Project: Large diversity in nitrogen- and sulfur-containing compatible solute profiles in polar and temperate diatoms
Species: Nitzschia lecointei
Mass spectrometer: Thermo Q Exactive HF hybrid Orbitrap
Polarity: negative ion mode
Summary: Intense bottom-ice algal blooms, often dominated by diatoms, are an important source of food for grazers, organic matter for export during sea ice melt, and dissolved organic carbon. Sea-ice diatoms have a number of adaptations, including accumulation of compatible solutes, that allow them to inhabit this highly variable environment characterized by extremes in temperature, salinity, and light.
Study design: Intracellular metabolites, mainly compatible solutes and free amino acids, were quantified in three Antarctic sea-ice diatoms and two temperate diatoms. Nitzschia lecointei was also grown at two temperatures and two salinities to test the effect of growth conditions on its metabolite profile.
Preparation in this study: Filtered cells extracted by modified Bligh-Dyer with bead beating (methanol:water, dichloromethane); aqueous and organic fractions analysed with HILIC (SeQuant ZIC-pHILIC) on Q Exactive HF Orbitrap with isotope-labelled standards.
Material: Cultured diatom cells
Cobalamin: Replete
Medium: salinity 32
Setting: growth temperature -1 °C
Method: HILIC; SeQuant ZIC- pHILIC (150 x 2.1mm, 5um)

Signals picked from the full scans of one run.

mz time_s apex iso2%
124.051 513 2.4e5 -
150.067 513 1.9e5 -
99.019 513 1.7e5 -
116.024 513 1.5e5 -
108.019 513 1.4e5 -
111.055 513 1.2e5 -
137.035 513 1.1e5 -
188.093 513 8.9e4 -
94.924 515 6.4e5 -
61.115 515 2.9e5 -
313.007 515 9.5e4 -
101.060 515 9.3e4 -
180.859 515 9.2e4 -
95.024 516 1.8e5 -
60.957 517 1.3e5 -
143.107 517 9.3e4 -
115.039 517 7.2e4 -
60.947 518 1.5e5 -
213.949 518 1.4e5 -
146.035 518 9.0e4 -
284.268 518 8.8e4 -
368.958 519 2.7e5 -
150.041 519 1.2e5 -
88.003 520 9.9e4 -
252.919 520 6.3e4 -
65.997 522 2.2e5 -
73.028 522 7.6e4 -
61.009 522 7.1e4 -
145.051 523 5.1e5 -
65.013 523 4.3e5 -
134.035 523 3.0e5 -
136.051 523 2.6e5 -
68.013 523 2.4e5 -
122.035 523 2.3e5 -
93.008 523 2.0e5 -
107.024 523 1.9e5 -
175.062 523 1.9e5 -
189.078 523 1.5e5 -
60.979 523 1.4e5 -
152.986 523 1.4e5 -
125.035 523 1.3e5 -
66.009 523 1.3e5 -
111.019 523 1.1e5 -
146.072 523 1.1e5 -
173.083 523 9.3e4 -
121.040 523 8.4e4 -
216.942 523 8.2e4 -
227.495 524 1.5e5 -
256.237 525 6.7e4 -
60.983 528 4.1e5 -
158.000 528 2.8e5 -
138.986 528 9.4e4 -
89.013 528 9.4e4 -
116.024 528 8.8e4 -
210.078 528 7.5e4 -
173.046 528 6.7e4 -
196.064 529 1.5e5 -
61.017 529 1.4e5 -
81.952 529 1.1e5 -
213.074 529 9.9e4 -
144.056 530 2.0e5 -
186.078 530 1.7e5 -
172.062 530 1.2e5 -
252.919 530 8.7e4 -
114.919 530 6.0e4 -
128.891 533 6.8e5 -
60.983 533 5.0e5 -
61.115 533 3.0e5 -
154.505 533 1.8e5 -
60.957 533 1.1e5 -
87.044 533 7.4e4 -
117.018 533 6.1e4 -
91.021 533 6.1e4 -
155.038 534 1.7e5 -
439.071 534 1.6e5 -
209.024 535 8.5e4 -
164.034 535 6.5e4 -
60.869 537 2.9e5 -
96.975 537 2.2e5 -
61.017 537 2.1e5 -
155.500 537 2.0e5 -
155.037 537 1.8e5 -
61.004 537 1.1e5 -
143.107 537 7.0e4 -
98.973 537 6.3e4 -
94.924 538 6.7e5 -
159.001 538 1.1e5 -
95.983 538 8.5e4 -
60.983 539 4.0e5 -
65.013 539 3.6e5 -
163.062 539 2.5e5 -
173.082 539 1.4e5 -
125.035 539 1.2e5 -
256.094 539 6.4e4 -
248.925 543 2.6e5 -
227.093 543 5.4e4 -
90.009 544 1.9e5 -
93.008 544 1.7e5 -
172.062 544 1.2e5 -
116.024 544 1.2e5 -
200.094 544 9.5e4 -
89.013 544 7.1e4 -
107.037 544 7.0e4 -
152.995 545 4.5e5 -
65.013 545 3.7e5 -
107.043 545 3.2e5 -
134.035 545 3.1e5 -
110.035 545 2.4e5 -
66.009 545 2.3e5 -
146.072 545 1.1e5 -
121.040 545 9.6e4 -
60.979 545 8.9e4 -
123.019 545 6.4e4 -
94.924 545 7.1e5 -
138.066 545 6.6e4 -
114.935 547 1.6e5 -
169.098 547 4.7e4 -
116.071 548 1.0e5 -
154.899 548 7.6e4 -
564.276 548 7.4e4 -
74.993 548 5.3e4 -
60.967 549 2.8e5 -
61.017 550 2.8e5 -
155.102 550 8.0e4 -
216.089 550 6.7e4 -
110.898 550 6.0e4 -
96.056 551 5.9e4 -
182.093 551 3.8e4 -
108.919 551 3.8e4 -
112.922 552 2.1e5 -
61.010 552 4.6e4 -
88.039 552 3.9e4 -
246.057 553 3.2e5 -
148.863 553 1.1e5 -
197.973 553 7.8e4 -
138.019 553 6.1e4 -
180.859 553 6.1e4 -
61.001 554 3.1e5 -
135.055 555 3.8e4 -
182.012 556 7.7e4 -
201.078 556 5.9e4 -
61.037 556 4.8e4 -
130.956 556 4.7e4 -
162.078 556 4.2e4 -
191.093 556 3.3e4 -
200.094 556 5.8e4 -
150.030 556 4.0e4 -
154.086 556 2.9e4 -
157.907 557 1.4e5 -
177.078 557 7.6e4 -
174.078 557 4.4e4 -
91.021 557 3.6e4 -
131.035 558 4.7e5 -
120.056 558 3.4e5 -
171.067 558 3.1e5 -
146.866 558 3.0e5 -
157.051 558 2.8e5 -
155.910 558 1.8e5 -
187.062 558 1.0e5 -
89.013 558 8.8e4 -
183.067 558 8.6e4 -
210.078 558 8.4e4 -
202.073 558 8.4e4 -
173.046 558 8.0e4 -
185.083 558 8.0e4 -
225.089 558 7.8e4 -
161.083 558 7.7e4 -
160.051 558 7.2e4 -
156.056 558 6.9e4 -
120.019 558 6.7e4 -
165.077 558 6.7e4 -
114.919 558 6.5e4 -
115.029 558 6.4e4 -
239.106 558 5.5e4 -
169.051 558 5.2e4 -
142.040 558 4.9e4 -
99.925 558 4.8e4 -
158.046 558 4.5e4 -
204.089 558 3.7e4 -
114.935 559 1.4e5 -
311.169 559 4.9e4 -
258.921 559 3.9e4 -
301.983 559 2.9e4 -
127.076 560 5.0e4 -
112.014 560 3.3e4 -
94.956 560 2.5e4 -
144.869 561 3.1e5 -
80.024 561 6.4e4 -
250.049 561 5.2e4 -
119.060 561 4.4e4 -
92.024 562 4.1e5 -
65.013 562 3.9e5 -
133.051 562 3.0e5 -
159.067 562 2.1e5 -
65.997 562 2.1e5 -
95.024 562 1.2e5 -
97.040 562 5.0e4 -
179.057 562 4.6e4 -
140.046 562 3.7e4 -
74.939 563 2.1e5 -
140.975 563 1.9e5 -
87.971 563 1.8e5 -
89.969 563 1.4e5 -
193.979 563 1.2e5 -
174.860 563 4.2e4 -
131.889 564 4.4e5 -
110.925 564 3.0e5 -
133.886 564 2.0e5 -
105.018 564 1.8e5 -
112.984 564 1.3e5 -
137.940 564 4.3e4 -
155.016 565 4.9e5 -
184.007 565 3.4e5 -
134.883 565 2.6e5 -
195.976 565 1.4e5 -
198.954 565 9.1e4 -
142.972 566 1.6e5 -
257.939 566 8.3e4 -
144.969 566 5.9e4 -
228.070 566 4.2e4 -
172.957 566 9.2e4 -
125.945 566 5.6e4 -
111.926 566 5.0e4 -
255.172 567 4.3e4 -
187.097 568 2.5e5 -
249.938 568 2.0e5 -
126.903 568 1.3e5 -
207.978 569 5.7e5 77
247.941 569 2.3e5 -
155.014 569 2.2e5 -
154.511 569 1.6e5 -
153.526 569 1.5e5 -
286.912 569 1.4e5 -
92.024 570 5.5e5 -
149.045 570 2.3e5 -
93.008 570 2.1e5 -
108.019 570 1.9e5 -
232.925 570 1.4e5 -
136.990 570 1.4e5 -
260.936 570 1.1e5 -
216.089 570 1.1e5 -
74.024 570 8.2e4 -
152.001 570 7.6e4 -
226.969 570 6.8e4 -
119.024 570 6.5e4 -
179.056 570 6.3e4 -
215.033 570 5.7e4 -
179.034 571 3.9e5 -
224.959 571 2.0e5 -
135.044 571 1.8e5 -
168.009 571 1.6e5 -
164.839 571 1.6e5 -
211.001 571 1.4e5 -
211.977 572 3.4e5 -
211.964 572 2.4e5 -
188.092 572 2.1e5 -
335.034 572 2.0e5 -
168.012 572 1.6e5 -
224.972 572 1.5e5 -
443.823 572 1.2e5 -
189.994 572 1.1e5 -
213.961 572 1.1e5 -
262.933 572 1.1e5 -
81.952 572 9.0e4 -
128.900 572 8.4e4 -
172.007 572 7.4e4 -
263.918 572 6.1e4 -
210.931 573 3.2e5 -
112.998 573 1.7e5 -
180.066 573 1.2e5 -
144.029 573 1.1e5 -
174.828 573 9.0e4 -
330.920 573 8.0e4 -
219.030 573 7.6e4 -
88.987 573 4.9e4 -
163.024 574 6.9e5 -
85.028 574 6.6e5 -
331.025 574 3.2e5 -
103.003 574 2.3e5 -
213.973 574 1.7e5 -
386.103 574 1.5e5 -
162.842 574 1.5e5 -
164.035 574 1.2e5 -
92.959 574 1.1e5 -
146.035 574 8.9e4 -
215.092 574 8.1e4 -
132.867 574 6.6e5 -
134.864 574 5.0e5 -
237.125 574 2.5e5 -
99.008 574 2.4e5 -
310.028 574 1.5e5 -
67.018 574 1.3e5 -
132.899 574 1.2e5 -
366.990 574 1.1e5 -
96.008 574 1.0e5 -
239.004 574 1.0e5 -
60.983 575 6.8e5 -
61.001 575 5.7e5 -
172.830 575 2.2e5 -
147.029 575 1.7e5 -
157.036 575 1.6e5 -
89.023 575 1.5e5 -
242.104 575 9.3e4 -
379.985 575 6.5e4 -
75.008 576 6.6e5 -
65.013 576 4.9e5 -
60.869 576 4.6e5 -
170.833 576 3.7e5 -
111.019 576 2.0e5 -
161.045 576 9.5e4 -
92.024 577 4.3e5 -
168.836 577 2.5e5 -
110.035 577 2.0e5 -
128.034 577 1.4e5 -
346.045 577 1.3e5 -
125.035 577 1.2e5 -
61.017 578 5.4e5 -
167.836 578 3.9e5 -
133.051 578 3.5e5 -
344.021 578 2.8e5 -
171.831 578 2.7e5 -
173.046 578 1.5e5 -
162.067 578 1.3e5 -
137.891 578 1.0e5 -
121.099 578 8.4e4 -
169.833 579 5.3e5 -
61.027 579 2.2e5 -
148.952 579 8.4e4 -
60.979 581 1.9e5 -
73.028 581 1.1e5 -
129.091 581 8.8e4 -
114.935 582 2.0e5 -
325.033 582 1.4e5 -
171.138 582 9.8e4 -
157.123 583 2.0e5 -
225.017 583 1.4e5 -
339.904 583 1.1e5 -
138.066 584 1.8e5 -
357.016 584 1.4e5 -
88.003 584 1.4e5 -
60.947 585 3.3e5 -
60.979 585 1.5e5 -
101.060 585 1.2e5 -
96.008 585 8.4e4 -
222.970 585 8.1e4 -
188.995 586 2.6e5 -
72.008 586 9.4e4 -
166.054 587 6.8e5 -
145.051 587 4.7e5 -
215.074 587 2.6e5 -
206.993 587 1.8e5 -
115.039 587 1.3e5 -
146.024 587 9.6e4 -
72.992 588 1.2e5 -
60.869 589 6.4e5 -
95.975 591 5.8e5 -
156.942 591 1.2e5 -
60.967 592 5.7e5 -
61.036 592 2.0e5 -
227.493 592 1.7e5 -
140.965 593 1.4e5 -
135.944 593 1.3e5 -
180.958 594 1.8e5 -
87.019 594 1.5e5 -
346.872 594 1.2e5 -
136.051 595 5.9e5 -
81.045 595 5.5e5 -
148.051 595 5.5e5 -
82.029 595 5.1e5 -
150.066 595 3.9e5 -
98.024 595 3.7e5 -
107.024 595 3.4e5 -
111.055 595 3.4e5 -
210.059 595 2.8e5 -
198.078 595 2.2e5 -
194.906 595 2.2e5 -
116.927 596 7.1e5 -
61.027 596 2.5e5 -
76.990 596 1.6e5 -
132.983 596 1.4e5 -
148.961 596 1.1e5 -
105.045 597 4.9e5 -
172.957 597 2.6e5 -
125.035 597 2.0e5 -
154.946 597 1.5e5 -
100.003 597 9.4e4 -
164.035 598 1.1e5 -
61.017 600 5.0e5 -
80.916 600 3.4e5 -
78.918 600 3.3e5 -
60.869 601 5.2e5 -
227.493 601 1.6e5 -
282.990 601 1.2e5 -
267.025 602 5.9e5 -
267.013 602 3.7e5 -
60.979 602 2.8e5 -
513.076 602 1.8e5 -
344.968 602 1.7e5 -
283.637 602 8.3e4 -
61.027 602 3.1e5 -
